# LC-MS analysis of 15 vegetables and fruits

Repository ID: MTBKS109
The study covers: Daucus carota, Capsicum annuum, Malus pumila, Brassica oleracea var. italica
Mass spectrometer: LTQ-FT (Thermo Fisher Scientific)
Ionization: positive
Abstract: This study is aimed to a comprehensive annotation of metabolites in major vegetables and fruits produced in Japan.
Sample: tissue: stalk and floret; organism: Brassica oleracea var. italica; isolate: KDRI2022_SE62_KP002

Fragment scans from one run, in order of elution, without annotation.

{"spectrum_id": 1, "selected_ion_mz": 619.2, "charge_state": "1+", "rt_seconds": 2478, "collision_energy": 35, "ions": [[601.2, 216], [473.2, 74], [457.1, 890], [443.2, 800], [439.3, 236], [425.2, 195], [421.2, 107], [281.0, 1000], [263.1, 338], [253.1, 105]]}

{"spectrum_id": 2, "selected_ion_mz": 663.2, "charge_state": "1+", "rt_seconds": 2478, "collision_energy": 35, "ions": [[645.2, 137], [644.3, 109], [627.4, 57], [501.1, 830], [500.5, 99], [390.2, 125], [372.0, 123], [361.3, 70], [339.1, 1000], [321.1, 271]]}

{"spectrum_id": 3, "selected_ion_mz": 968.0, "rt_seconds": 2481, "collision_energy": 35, "ions": [[951.6, 1000], [949.2, 668], [947.5, 349], [946.4, 426], [939.2, 249], [937.7, 246], [936.1, 322], [931.8, 269], [928.6, 249], [924.7, 716]]}

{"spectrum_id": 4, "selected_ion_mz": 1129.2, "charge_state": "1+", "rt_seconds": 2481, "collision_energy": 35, "ions": [[1113.0, 156], [1110.7, 104], [1109.9, 1000], [1107.1, 387], [1103.8, 100], [1102.8, 167], [1092.8, 135], [1091.2, 164], [1087.8, 163], [1083.0, 131]]}

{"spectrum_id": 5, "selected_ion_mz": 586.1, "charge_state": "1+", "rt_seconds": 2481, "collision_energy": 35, "ions": [[568.2, 36], [567.2, 83], [439.8, 1000], [192.0, 897]]}

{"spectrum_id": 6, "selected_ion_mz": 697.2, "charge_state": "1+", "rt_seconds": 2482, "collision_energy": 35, "ions": [[679.1, 49], [678.1, 49], [535.0, 185], [517.0, 22], [487.2, 23], [449.1, 382], [431.1, 24], [369.2, 23], [329.1, 22], [287.0, 1000]]}

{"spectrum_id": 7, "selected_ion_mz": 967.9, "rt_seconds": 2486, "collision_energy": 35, "ions": [[956.9, 194], [951.7, 1000], [949.1, 209], [947.9, 223], [945.5, 167], [937.6, 337], [935.0, 147], [928.4, 230], [920.2, 213], [832.9, 123]]}

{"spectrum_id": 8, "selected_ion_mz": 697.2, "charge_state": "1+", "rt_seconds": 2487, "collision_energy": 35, "ions": [[679.2, 21], [678.5, 22], [535.0, 157], [449.1, 348], [431.0, 30], [329.2, 34], [287.1, 1000]]}

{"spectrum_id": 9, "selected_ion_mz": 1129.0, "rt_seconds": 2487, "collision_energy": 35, "ions": [[1112.3, 127], [1109.9, 1000], [1106.8, 644], [1105.5, 182], [1102.3, 280], [1100.5, 137], [1093.4, 215], [1090.5, 152], [1087.6, 171], [1071.8, 130]]}

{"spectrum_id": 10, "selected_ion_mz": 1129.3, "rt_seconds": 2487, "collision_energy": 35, "ions": [[1110.0, 1000], [1109.3, 191], [1106.8, 483], [1105.9, 169], [1104.0, 180], [1102.1, 201], [1093.3, 201], [1090.7, 250], [1087.8, 245], [1074.3, 136]]}

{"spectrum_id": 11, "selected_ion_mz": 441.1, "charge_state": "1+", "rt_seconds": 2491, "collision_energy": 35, "ions": [[424.3, 51], [423.3, 144], [422.4, 75], [295.3, 32], [294.2, 167], [220.1, 37], [205.1, 106], [204.0, 621], [193.0, 1000], [146.9, 93]]}

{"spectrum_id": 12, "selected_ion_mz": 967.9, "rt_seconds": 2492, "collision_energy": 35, "ions": [[954.8, 231], [953.1, 228], [951.4, 1000], [946.6, 323], [932.9, 236], [931.6, 198], [929.0, 310], [924.6, 185], [918.5, 203], [912.3, 291]]}

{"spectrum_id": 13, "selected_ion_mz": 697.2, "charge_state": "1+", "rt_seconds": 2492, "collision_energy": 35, "ions": [[679.3, 43], [678.4, 21], [535.0, 191], [449.1, 405], [431.2, 30], [329.2, 39], [287.0, 1000]]}

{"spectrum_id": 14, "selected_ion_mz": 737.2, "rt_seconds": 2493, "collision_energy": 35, "ions": [[721.4, 288], [719.3, 346], [718.2, 688], [700.2, 531], [693.4, 288], [583.2, 381], [575.2, 1000], [574.6, 593], [421.1, 404], [369.1, 770]]}

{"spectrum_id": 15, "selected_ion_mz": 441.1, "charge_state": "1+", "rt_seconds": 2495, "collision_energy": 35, "ions": [[424.4, 32], [423.3, 90], [422.2, 21], [294.2, 102], [206.0, 78], [205.1, 41], [204.0, 235], [193.0, 1000], [147.0, 47], [132.9, 28]]}

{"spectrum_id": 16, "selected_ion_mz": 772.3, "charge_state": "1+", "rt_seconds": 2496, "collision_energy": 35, "ions": [[754.4, 862], [753.2, 1000], [735.4, 292], [690.0, 245], [656.4, 419], [655.2, 302], [631.6, 797], [625.1, 309], [571.4, 290], [311.4, 732]]}

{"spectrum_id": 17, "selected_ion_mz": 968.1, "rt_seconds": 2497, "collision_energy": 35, "ions": [[957.5, 679], [952.1, 1000], [948.0, 494], [946.6, 280], [945.8, 244], [940.9, 307], [928.0, 364], [923.5, 267], [918.3, 246], [898.6, 274]]}

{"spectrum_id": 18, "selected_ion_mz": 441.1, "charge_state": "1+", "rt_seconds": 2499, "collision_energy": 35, "ions": [[423.3, 70], [422.5, 38], [294.2, 84], [277.2, 37], [218.0, 39], [207.1, 54], [206.1, 281], [204.0, 88], [193.0, 1000], [146.9, 28]]}

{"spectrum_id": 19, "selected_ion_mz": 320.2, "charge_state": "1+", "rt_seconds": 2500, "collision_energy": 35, "ions": [[302.0, 1000], [257.0, 49], [206.0, 26], [174.0, 342], [173.1, 40], [155.0, 44], [148.0, 45], [129.0, 24]]}

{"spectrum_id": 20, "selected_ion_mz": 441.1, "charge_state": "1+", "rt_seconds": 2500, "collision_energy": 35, "ions": [[424.3, 475], [423.3, 239], [295.3, 412], [294.2, 201], [207.1, 902], [206.1, 1000], [205.0, 258], [204.1, 314], [194.0, 597], [193.0, 622]]}

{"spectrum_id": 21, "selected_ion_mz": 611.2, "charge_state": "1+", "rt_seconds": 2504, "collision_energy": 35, "ions": [[594.3, 490], [585.7, 120], [576.5, 83], [450.2, 1000], [449.1, 308], [432.2, 73], [395.7, 83], [329.1, 77], [288.1, 307], [287.2, 195]]}

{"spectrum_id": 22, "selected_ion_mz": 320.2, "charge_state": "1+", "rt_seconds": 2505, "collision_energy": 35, "ions": [[302.1, 1000], [257.0, 49], [174.0, 313], [173.1, 37], [155.0, 49], [148.0, 47], [129.1, 25]]}

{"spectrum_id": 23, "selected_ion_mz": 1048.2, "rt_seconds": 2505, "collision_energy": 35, "ions": [[1032.8, 161], [1031.0, 80], [1029.1, 1000], [1026.1, 214], [1023.3, 185], [1021.2, 109], [1016.6, 117], [1015.7, 157], [1009.8, 129], [994.5, 121]]}

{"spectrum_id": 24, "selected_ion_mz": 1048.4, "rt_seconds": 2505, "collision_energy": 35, "ions": [[1029.1, 1000], [1026.0, 474], [1014.1, 365], [1012.3, 203], [1005.9, 197], [1002.2, 310], [998.1, 179], [994.8, 149], [990.0, 143], [983.0, 179]]}

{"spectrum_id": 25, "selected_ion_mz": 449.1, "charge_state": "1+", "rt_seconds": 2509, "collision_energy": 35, "ions": [[431.1, 34], [287.0, 1000]]}

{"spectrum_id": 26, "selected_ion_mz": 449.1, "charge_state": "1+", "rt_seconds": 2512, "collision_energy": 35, "ions": [[431.1, 26], [287.0, 1000]]}

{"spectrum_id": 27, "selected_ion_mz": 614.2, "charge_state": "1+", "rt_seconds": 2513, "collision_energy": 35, "ions": [[596.4, 456], [578.4, 197], [452.2, 1000], [451.1, 322], [450.0, 469], [449.1, 297], [290.1, 297], [289.1, 712], [287.9, 664], [287.0, 558]]}

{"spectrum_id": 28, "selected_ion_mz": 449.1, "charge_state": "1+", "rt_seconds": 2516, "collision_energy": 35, "ions": [[431.0, 29], [287.0, 1000]]}

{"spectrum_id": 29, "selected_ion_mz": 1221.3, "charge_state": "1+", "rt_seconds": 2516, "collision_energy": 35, "ions": [[1195.0, 208], [1089.9, 1000], [1057.5, 96], [990.1, 608], [978.1, 162], [976.0, 117], [889.9, 123], [878.0, 185], [777.9, 115], [443.9, 61]]}

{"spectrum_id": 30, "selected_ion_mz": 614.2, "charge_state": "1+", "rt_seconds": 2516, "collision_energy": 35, "ions": [[596.4, 522], [587.5, 295], [578.2, 263], [452.2, 1000], [451.2, 424], [450.3, 438], [434.1, 207], [289.2, 562], [288.1, 794], [287.1, 660]]}

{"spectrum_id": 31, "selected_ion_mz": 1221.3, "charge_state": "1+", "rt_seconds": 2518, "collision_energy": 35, "ions": [[1203.5, 101], [1202.5, 123], [1089.9, 1000], [990.1, 520], [977.9, 156], [944.6, 117], [878.1, 181], [746.2, 88], [666.0, 62], [481.9, 74]]}

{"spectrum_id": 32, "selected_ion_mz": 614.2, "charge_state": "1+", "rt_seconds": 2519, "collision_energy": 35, "ions": [[596.5, 557], [578.2, 355], [452.3, 815], [451.2, 626], [450.2, 936], [449.2, 301], [290.1, 480], [289.2, 335], [288.2, 1000], [287.2, 823]]}

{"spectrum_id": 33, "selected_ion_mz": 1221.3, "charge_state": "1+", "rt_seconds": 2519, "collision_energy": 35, "ions": [[1204.7, 950], [1167.4, 1000], [1090.2, 519], [990.1, 682], [989.4, 160], [978.0, 506], [879.1, 171], [878.1, 474], [870.3, 158], [865.6, 156]]}

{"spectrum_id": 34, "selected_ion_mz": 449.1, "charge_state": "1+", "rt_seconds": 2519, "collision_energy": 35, "ions": [[432.2, 97], [330.0, 31], [288.1, 1000], [287.1, 381]]}

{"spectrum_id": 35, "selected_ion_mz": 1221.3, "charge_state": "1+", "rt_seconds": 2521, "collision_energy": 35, "ions": [[1186.4, 92], [1167.2, 136], [1089.9, 1000], [1069.6, 83], [1035.0, 88], [989.9, 381], [978.1, 142], [877.9, 164], [542.8, 75], [511.3, 73]]}

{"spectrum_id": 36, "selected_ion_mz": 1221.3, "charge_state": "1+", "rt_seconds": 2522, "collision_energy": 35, "ions": [[1185.9, 453], [1184.7, 238], [1178.4, 544], [1089.8, 1000], [1071.2, 312], [1055.7, 355], [990.0, 854], [935.4, 260], [889.7, 231], [758.0, 383]]}

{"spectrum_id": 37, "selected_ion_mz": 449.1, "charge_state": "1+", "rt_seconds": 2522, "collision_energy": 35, "ions": [[432.3, 67], [288.1, 1000], [287.1, 425]]}

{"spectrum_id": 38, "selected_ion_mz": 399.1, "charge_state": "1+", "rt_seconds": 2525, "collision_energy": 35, "ions": [[237.0, 1000], [206.1, 36], [204.9, 74], [177.0, 99], [160.0, 33], [146.9, 25], [144.0, 95], [130.0, 220]]}

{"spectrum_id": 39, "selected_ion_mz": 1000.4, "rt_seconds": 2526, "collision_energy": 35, "ions": [[984.1, 785], [978.8, 355], [978.1, 321], [968.3, 1000], [967.5, 223], [965.2, 459], [963.8, 282], [954.7, 245], [952.4, 238], [923.9, 330]]}

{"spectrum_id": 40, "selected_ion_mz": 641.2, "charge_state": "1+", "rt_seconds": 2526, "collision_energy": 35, "ions": [[623.4, 407], [622.5, 214], [578.9, 310], [569.6, 235], [479.1, 829], [457.8, 184], [343.1, 495], [342.3, 623], [326.2, 1000], [317.0, 158]]}

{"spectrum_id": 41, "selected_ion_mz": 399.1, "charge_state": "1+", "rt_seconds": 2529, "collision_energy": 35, "ions": [[237.0, 1000], [206.0, 34], [205.0, 81], [177.0, 89], [159.9, 33], [146.8, 21], [144.0, 97], [129.9, 249]]}

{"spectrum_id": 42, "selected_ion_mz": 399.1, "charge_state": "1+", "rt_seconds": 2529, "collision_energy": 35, "ions": [[382.3, 46], [238.0, 1000], [237.0, 520], [206.1, 92], [205.1, 58], [178.0, 67], [177.0, 66], [145.1, 55], [130.9, 188], [130.0, 180]]}

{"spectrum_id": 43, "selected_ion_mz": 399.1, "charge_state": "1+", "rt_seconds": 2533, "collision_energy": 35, "ions": [[236.9, 1000], [206.0, 30], [205.0, 80], [176.9, 87], [160.0, 28], [147.0, 21], [143.9, 103], [129.9, 253]]}

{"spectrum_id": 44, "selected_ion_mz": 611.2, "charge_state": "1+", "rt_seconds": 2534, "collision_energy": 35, "ions": [[594.4, 576], [572.5, 245], [457.5, 209], [450.1, 1000], [449.2, 219], [432.1, 286], [359.8, 183], [317.7, 188], [288.1, 177], [287.1, 217]]}

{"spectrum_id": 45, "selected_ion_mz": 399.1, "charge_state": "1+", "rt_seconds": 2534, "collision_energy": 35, "ions": [[237.9, 1000], [237.0, 488], [206.0, 98], [205.1, 49], [178.0, 62], [177.0, 75], [145.0, 83], [144.0, 78], [130.9, 185], [130.0, 181]]}

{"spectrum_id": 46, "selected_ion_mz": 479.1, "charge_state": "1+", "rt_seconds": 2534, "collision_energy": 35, "ions": [[461.2, 304], [448.1, 171], [446.9, 221], [398.9, 440], [317.1, 143], [313.2, 95], [303.2, 86], [237.0, 1000], [206.0, 93], [144.1, 125]]}

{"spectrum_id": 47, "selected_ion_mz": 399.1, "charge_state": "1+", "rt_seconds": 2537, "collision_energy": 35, "ions": [[238.0, 1000], [236.9, 497], [206.0, 83], [205.0, 36], [178.0, 60], [176.9, 62], [145.0, 79], [144.0, 83], [130.9, 152], [129.9, 189]]}

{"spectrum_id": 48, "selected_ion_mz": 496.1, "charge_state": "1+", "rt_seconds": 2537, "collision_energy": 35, "ions": [[478.4, 941], [477.3, 740], [452.3, 1000], [408.2, 406], [367.2, 439], [364.8, 428], [335.1, 447], [275.1, 545], [248.1, 458], [184.3, 617]]}

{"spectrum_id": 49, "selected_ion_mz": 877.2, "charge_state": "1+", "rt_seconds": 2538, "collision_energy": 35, "ions": [[860.3, 1000], [858.4, 437], [839.6, 486], [806.1, 403], [791.6, 979], [757.2, 829], [734.9, 467], [715.5, 374], [678.5, 375], [572.3, 332]]}

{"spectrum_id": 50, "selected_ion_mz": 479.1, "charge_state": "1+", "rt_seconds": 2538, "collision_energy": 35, "ions": [[461.0, 177], [448.0, 190], [446.9, 131], [398.7, 342], [261.1, 62], [237.0, 1000], [204.9, 188], [188.9, 76], [177.1, 74], [144.0, 107]]}

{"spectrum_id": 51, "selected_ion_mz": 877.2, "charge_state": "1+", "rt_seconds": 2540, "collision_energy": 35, "ions": [[867.5, 226], [860.4, 283], [828.2, 257], [821.8, 301], [791.4, 1000], [772.9, 309], [767.3, 223], [760.7, 245], [757.4, 382], [721.0, 261]]}

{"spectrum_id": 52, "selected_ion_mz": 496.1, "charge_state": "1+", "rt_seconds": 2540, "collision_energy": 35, "ions": [[487.8, 456], [460.3, 965], [452.2, 742], [451.3, 565], [421.5, 460], [418.4, 559], [410.0, 549], [381.3, 815], [351.2, 1000], [274.9, 557]]}

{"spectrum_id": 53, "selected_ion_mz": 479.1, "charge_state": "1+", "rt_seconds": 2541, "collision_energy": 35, "ions": [[461.7, 173], [461.0, 277], [448.1, 120], [406.2, 91], [399.1, 314], [317.1, 71], [237.0, 1000], [205.0, 79], [177.0, 132], [144.0, 106]]}

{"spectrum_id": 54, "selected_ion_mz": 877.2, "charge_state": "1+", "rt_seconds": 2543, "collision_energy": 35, "ions": [[860.4, 776], [858.1, 344], [837.8, 224], [819.4, 253], [791.5, 1000], [773.0, 355], [744.9, 551], [734.8, 247], [556.4, 179], [424.8, 335]]}

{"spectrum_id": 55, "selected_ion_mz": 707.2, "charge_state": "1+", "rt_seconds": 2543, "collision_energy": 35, "ions": [[688.4, 99], [669.4, 23], [583.1, 31], [544.7, 27], [421.2, 28], [369.0, 1000], [351.0, 117], [339.1, 451], [321.0, 56], [207.0, 424]]}

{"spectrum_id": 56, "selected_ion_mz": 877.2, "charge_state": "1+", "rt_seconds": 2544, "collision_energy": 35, "ions": [[860.9, 248], [820.2, 305], [802.2, 379], [792.5, 608], [791.6, 1000], [757.8, 231], [744.0, 190], [735.2, 415], [716.4, 246], [593.5, 228]]}

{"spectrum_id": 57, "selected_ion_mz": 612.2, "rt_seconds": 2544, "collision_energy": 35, "ions": [[595.3, 80], [594.1, 191], [593.3, 80], [576.4, 69], [530.5, 70], [450.1, 500], [448.9, 266], [432.2, 127], [288.1, 1000], [287.1, 710]]}

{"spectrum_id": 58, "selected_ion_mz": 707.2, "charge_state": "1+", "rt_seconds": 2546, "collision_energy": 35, "ions": [[689.3, 40], [688.2, 116], [671.3, 40], [583.1, 44], [544.9, 73], [369.0, 1000], [351.1, 212], [339.0, 489], [321.1, 82], [207.0, 426]]}

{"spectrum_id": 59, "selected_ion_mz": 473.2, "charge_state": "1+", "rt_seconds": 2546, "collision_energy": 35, "ions": [[457.2, 336], [455.1, 1000], [436.9, 440], [400.3, 121], [342.4, 302], [324.9, 129], [311.1, 344], [310.1, 141], [309.2, 137], [245.0, 129]]}

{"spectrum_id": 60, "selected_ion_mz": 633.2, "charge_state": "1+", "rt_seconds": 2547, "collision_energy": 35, "ions": [[615.2, 83], [614.4, 33], [597.6, 23], [537.7, 31], [535.5, 46], [504.3, 28], [471.1, 1000], [347.0, 115], [309.0, 679], [291.0, 48]]}
